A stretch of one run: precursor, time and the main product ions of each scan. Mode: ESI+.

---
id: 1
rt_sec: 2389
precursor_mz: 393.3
masses: [117.2, 117.3, 145.1, 149.0, 149.1, 150.0, 172.8, 189.9, 190.0, 267.5, 267.6, 274.0, 301.1, 325.2, 350.3, 359.3, 368.3, 369.3, 380.5, 393.2, 393.2, 393.3]
heights: [246, 256, 214, 442, 214, 288, 251, 358, 214, 246, 260, 274, 219, 209, 233, 437, 214, 219, 256, 367, 507, 1000]

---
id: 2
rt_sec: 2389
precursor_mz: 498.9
masses: [55.2, 137.0, 139.0, 159.0, 218.1, 227.0, 227.9, 249.8, 270.3, 276.1, 294.9, 318.2, 332.7, 362.9, 428.4, 463.3, 495.6, 496.8, 496.9, 497.0, 497.3, 497.4]
heights: [243, 224, 257, 219, 276, 942, 376, 248, 224, 295, 214, 324, 295, 381, 243, 257, 257, 300, 238, 219, 357, 1000]

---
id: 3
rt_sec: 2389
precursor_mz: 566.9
masses: [75.0, 145.1, 159.0, 162.0, 212.9, 227.0, 227.6, 265.2, 267.8, 272.9, 283.2, 294.9, 362.9, 371.2, 407.8, 409.3, 430.9, 493.3, 522.9, 564.4, 565.3, 565.4]
heights: [195, 191, 359, 191, 195, 841, 195, 223, 251, 199, 207, 311, 538, 1000, 195, 195, 275, 203, 219, 339, 287, 203]

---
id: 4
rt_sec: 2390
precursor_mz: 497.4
masses: [55.7, 143.1, 159.0, 160.0, 227.0, 228.0, 256.2, 289.9, 294.9, 299.3, 346.1, 362.9, 474.3, 475.4, 494.5, 494.6, 494.8, 495.6, 495.8, 497.3, 497.4, 497.7]
heights: [400, 307, 327, 373, 900, 407, 347, 340, 307, 307, 340, 327, 327, 480, 313, 513, 340, 1000, 307, 413, 440, 373]

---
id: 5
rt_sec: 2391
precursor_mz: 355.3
masses: [52.5, 102.1, 102.3, 103.0, 135.0, 160.1, 203.1, 205.0, 220.9, 267.3, 269.3, 288.9, 289.2, 294.1, 314.3, 331.3, 333.3, 338.1, 353.2, 353.4, 355.2, 355.3]
heights: [188, 202, 206, 202, 197, 220, 271, 229, 206, 183, 211, 316, 216, 193, 404, 284, 183, 188, 216, 266, 216, 1000]

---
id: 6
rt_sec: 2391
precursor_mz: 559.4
masses: [131.2, 135.1, 193.0, 220.9, 228.1, 243.9, 280.9, 288.9, 289.2, 292.2, 302.9, 331.2, 349.5, 358.2, 387.3, 392.3, 529.8, 559.1, 559.3, 559.4, 559.5, 559.7]
heights: [66, 67, 70, 159, 70, 76, 66, 150, 76, 76, 67, 70, 72, 67, 67, 81, 81, 69, 75, 1000, 112, 86]

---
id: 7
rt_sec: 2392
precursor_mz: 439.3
masses: [111.0, 113.0, 135.0, 139.0, 154.2, 157.6, 158.1, 176.0, 189.4, 289.3, 316.0, 321.3, 340.4, 384.3, 400.3, 408.3, 431.3, 437.2, 437.3, 437.3, 439.3, 439.4]
heights: [328, 398, 312, 445, 344, 453, 336, 398, 328, 430, 359, 344, 422, 508, 336, 461, 320, 656, 344, 414, 1000, 375]

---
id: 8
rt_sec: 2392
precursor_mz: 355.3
masses: [103.9, 128.9, 131.1, 133.0, 189.7, 214.1, 242.9, 269.3, 288.9, 295.3, 310.3, 313.3, 315.3, 326.3, 332.3, 350.3, 351.3, 353.4, 355.1, 355.2, 355.2, 355.3]
heights: [258, 251, 263, 317, 240, 287, 281, 245, 263, 204, 210, 216, 317, 263, 234, 258, 258, 251, 228, 341, 449, 1000]

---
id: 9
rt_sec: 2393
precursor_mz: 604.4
masses: [119.1, 265.1, 266.0, 278.1, 296.2, 381.3, 382.9, 387.2, 399.2, 432.7, 451.6, 464.0, 466.2, 467.2, 470.8, 533.3, 533.3, 534.3, 601.4, 601.5, 604.2, 604.4]
heights: [148, 146, 126, 129, 132, 143, 126, 132, 170, 126, 154, 143, 132, 129, 126, 302, 129, 137, 146, 187, 137, 1000]

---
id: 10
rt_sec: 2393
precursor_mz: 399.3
masses: [75.6, 109.5, 130.0, 141.0, 159.0, 173.9, 233.0, 258.1, 262.0, 268.3, 308.9, 335.1, 359.8, 365.5, 379.3, 380.3, 381.3, 384.7, 396.4, 397.3, 399.2, 399.3]
heights: [192, 249, 216, 212, 200, 192, 171, 163, 184, 180, 167, 196, 159, 176, 310, 196, 196, 237, 180, 449, 171, 1000]

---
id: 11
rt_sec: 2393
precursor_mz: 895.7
masses: [52.7, 61.4, 148.6, 266.0, 277.1, 352.5, 414.0, 420.0, 424.9, 449.4, 450.4, 451.4, 469.3, 488.2, 605.9, 808.0, 862.4, 892.5, 892.6, 893.1, 893.5, 895.3]
heights: [118, 141, 174, 132, 141, 138, 118, 152, 135, 1000, 281, 118, 374, 126, 115, 163, 118, 191, 146, 135, 121, 143]

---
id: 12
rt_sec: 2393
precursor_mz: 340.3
masses: [52.0, 99.9, 118.1, 123.1, 134.0, 135.0, 172.1, 175.1, 249.1, 252.1, 256.3, 256.3, 266.9, 275.2, 286.5, 305.2, 314.2, 324.3, 337.3, 338.2, 338.3, 340.4]
heights: [277, 348, 316, 264, 277, 245, 1000, 264, 226, 316, 226, 316, 284, 323, 297, 239, 219, 264, 245, 310, 252, 284]

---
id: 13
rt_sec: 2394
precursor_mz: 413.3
masses: [149.1, 171.0, 175.8, 184.9, 189.0, 213.1, 213.4, 251.2, 272.0, 301.9, 304.2, 309.3, 313.2, 320.3, 343.2, 344.2, 387.8, 411.2, 411.3, 411.4, 413.3, 413.4]
heights: [176, 236, 180, 176, 168, 168, 172, 188, 180, 188, 232, 196, 196, 172, 196, 180, 216, 352, 200, 216, 1000, 200]

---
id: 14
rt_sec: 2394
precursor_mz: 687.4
masses: [227.0, 245.1, 255.2, 298.1, 342.2, 419.2, 450.3, 452.3, 574.2, 592.5, 599.7, 618.4, 619.4, 620.4, 621.2, 621.4, 624.4, 639.5, 673.2, 685.5, 687.4, 687.5]
heights: [417, 417, 370, 380, 481, 389, 444, 407, 407, 426, 435, 407, 1000, 583, 472, 565, 380, 389, 380, 824, 722, 917]

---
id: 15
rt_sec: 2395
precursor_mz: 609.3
masses: [102.1, 130.0, 227.2, 283.3, 283.3, 312.3, 332.2, 340.3, 449.4, 452.7, 470.3, 474.3, 491.0, 538.1, 577.4, 602.2, 605.5, 606.4, 606.4, 607.4, 609.3, 609.4]
heights: [192, 234, 187, 179, 187, 174, 196, 208, 213, 221, 251, 170, 187, 166, 183, 208, 174, 323, 174, 226, 1000, 217]

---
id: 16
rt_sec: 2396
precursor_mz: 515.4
masses: [135.0, 142.9, 149.0, 235.1, 264.2, 272.0, 272.5, 424.7, 447.1, 447.4, 448.2, 449.4, 449.4, 450.3, 460.6, 471.3, 483.4, 496.4, 513.3, 513.5, 515.4, 515.5]
heights: [170, 149, 202, 142, 142, 167, 138, 152, 174, 181, 181, 546, 163, 188, 138, 174, 160, 142, 216, 163, 1000, 149]

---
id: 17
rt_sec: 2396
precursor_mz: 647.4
masses: [115.1, 122.1, 158.1, 159.0, 239.1, 242.9, 260.9, 280.3, 366.8, 413.8, 468.0, 512.9, 520.2, 576.5, 605.2, 614.9, 644.4, 644.9, 645.3, 645.4, 645.4, 647.4]
heights: [198, 194, 181, 181, 194, 176, 220, 211, 172, 229, 216, 220, 181, 189, 194, 176, 383, 414, 225, 361, 203, 1000]

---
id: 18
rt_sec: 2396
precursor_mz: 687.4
masses: [171.1, 175.0, 237.2, 255.2, 293.5, 319.3, 375.3, 554.9, 616.4, 619.4, 620.5, 644.2, 666.8, 670.5, 683.4, 683.5, 684.4, 684.5, 684.9, 685.3, 687.4, 687.8]
heights: [440, 510, 460, 450, 510, 490, 450, 500, 400, 1000, 700, 500, 620, 430, 430, 630, 440, 710, 530, 400, 960, 430]

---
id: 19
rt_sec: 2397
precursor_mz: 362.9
masses: [72.1, 103.0, 134.0, 136.9, 159.0, 161.0, 172.1, 174.1, 199.9, 214.5, 227.0, 228.0, 228.0, 281.6, 335.3, 347.2, 361.2, 361.2, 361.3, 361.3, 363.2, 363.3]
heights: [108, 150, 133, 122, 125, 108, 122, 117, 125, 150, 1000, 125, 128, 139, 122, 119, 133, 183, 139, 175, 153, 742]

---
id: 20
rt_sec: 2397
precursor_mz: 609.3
masses: [115.1, 258.0, 305.3, 327.2, 394.5, 409.2, 415.3, 444.3, 450.4, 455.7, 471.1, 577.8, 578.3, 595.3, 606.3, 606.4, 606.4, 606.5, 606.7, 607.3, 607.4, 609.3]
heights: [168, 179, 146, 146, 175, 243, 196, 136, 143, 154, 171, 164, 221, 146, 139, 214, 414, 157, 243, 179, 229, 1000]

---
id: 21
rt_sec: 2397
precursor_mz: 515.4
masses: [119.5, 227.0, 251.8, 318.9, 359.8, 362.9, 381.2, 381.3, 430.9, 447.4, 449.4, 450.4, 462.2, 475.4, 492.9, 511.3, 512.5, 513.3, 513.4, 515.4, 515.4, 515.5]
heights: [179, 183, 190, 175, 153, 179, 190, 157, 153, 149, 515, 302, 179, 160, 216, 175, 216, 231, 198, 1000, 175, 157]

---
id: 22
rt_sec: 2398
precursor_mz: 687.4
masses: [165.0, 226.9, 231.6, 237.0, 243.2, 244.2, 255.2, 263.1, 282.9, 430.3, 437.1, 600.7, 602.4, 619.4, 621.4, 673.3, 683.4, 685.3, 687.2, 687.4, 687.5, 687.7]
heights: [394, 377, 336, 344, 418, 451, 353, 385, 361, 353, 394, 533, 377, 1000, 459, 426, 410, 344, 394, 541, 377, 418]

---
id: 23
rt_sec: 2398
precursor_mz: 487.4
masses: [114.7, 141.2, 146.0, 181.1, 199.0, 213.0, 215.1, 227.0, 227.9, 351.2, 394.3, 398.9, 417.3, 421.4, 442.0, 471.4, 484.4, 484.8, 485.4, 485.4, 487.4, 487.5]
heights: [52, 46, 55, 55, 50, 48, 47, 52, 50, 49, 53, 49, 50, 44, 42, 50, 160, 54, 130, 55, 1000, 52]

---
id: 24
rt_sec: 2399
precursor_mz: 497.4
masses: [91.0, 122.1, 194.1, 226.9, 273.2, 295.3, 295.9, 323.2, 353.2, 402.4, 415.3, 428.4, 430.4, 432.9, 455.9, 494.5, 494.6, 494.7, 495.3, 495.6, 497.3, 497.4]
heights: [220, 262, 351, 1000, 225, 230, 298, 230, 356, 267, 220, 225, 241, 230, 225, 251, 785, 251, 225, 366, 293, 597]

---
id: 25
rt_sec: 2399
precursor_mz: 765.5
masses: [113.1, 124.1, 182.0, 225.1, 227.0, 266.0, 295.0, 335.0, 341.3, 361.2, 362.9, 564.4, 601.2, 630.1, 634.9, 676.1, 761.0, 763.0, 763.5, 763.6, 765.4, 765.5]
heights: [310, 317, 381, 333, 357, 365, 444, 333, 341, 333, 357, 349, 325, 341, 793, 341, 357, 405, 365, 460, 421, 1000]

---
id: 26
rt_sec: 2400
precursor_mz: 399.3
masses: [71.9, 100.6, 136.1, 196.0, 199.0, 202.0, 251.1, 263.2, 266.0, 299.2, 313.2, 316.7, 349.7, 358.1, 358.2, 368.1, 379.3, 382.1, 382.3, 397.3, 399.3, 399.3]
heights: [179, 175, 156, 186, 167, 186, 167, 175, 186, 148, 167, 198, 255, 160, 186, 202, 297, 190, 160, 182, 1000, 973]

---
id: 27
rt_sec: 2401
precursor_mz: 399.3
masses: [130.0, 165.0, 205.2, 266.0, 273.2, 285.2, 286.2, 326.6, 327.9, 330.2, 331.1, 350.8, 361.3, 362.3, 379.3, 379.3, 380.3, 381.3, 397.3, 399.2, 399.2, 399.3]
heights: [185, 223, 199, 166, 208, 275, 185, 171, 185, 261, 213, 228, 175, 208, 370, 156, 175, 256, 280, 180, 161, 1000]

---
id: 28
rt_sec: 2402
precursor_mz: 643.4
masses: [133.1, 157.1, 189.9, 210.7, 227.0, 295.2, 346.7, 360.3, 407.5, 434.3, 494.4, 575.4, 579.3, 580.3, 613.1, 640.4, 640.9, 641.4, 641.7, 643.4, 643.5, 643.7]
heights: [362, 309, 329, 376, 309, 315, 322, 309, 349, 409, 349, 678, 873, 362, 349, 718, 631, 369, 369, 1000, 389, 611]

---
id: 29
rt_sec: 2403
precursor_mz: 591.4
masses: [226.9, 275.2, 285.2, 290.1, 339.2, 393.4, 431.8, 432.8, 437.8, 440.9, 454.8, 467.3, 525.3, 533.4, 548.3, 573.4, 587.8, 588.3, 588.4, 589.4, 589.4, 591.4]
heights: [157, 171, 167, 197, 164, 174, 167, 161, 184, 161, 167, 164, 177, 174, 391, 164, 164, 161, 181, 519, 572, 1000]

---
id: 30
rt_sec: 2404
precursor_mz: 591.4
masses: [207.1, 247.0, 251.1, 273.2, 305.2, 361.2, 364.9, 422.8, 431.8, 432.8, 433.3, 445.7, 486.2, 529.8, 546.3, 547.3, 573.4, 582.7, 587.9, 588.5, 589.4, 591.4]
heights: [112, 120, 156, 98, 149, 100, 112, 95, 95, 120, 98, 106, 104, 98, 118, 166, 104, 125, 102, 102, 353, 1000]

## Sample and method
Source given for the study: mouse
Acquired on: maXis
Title: Autism MIA mouse model 20140808
Keywords: proteomics
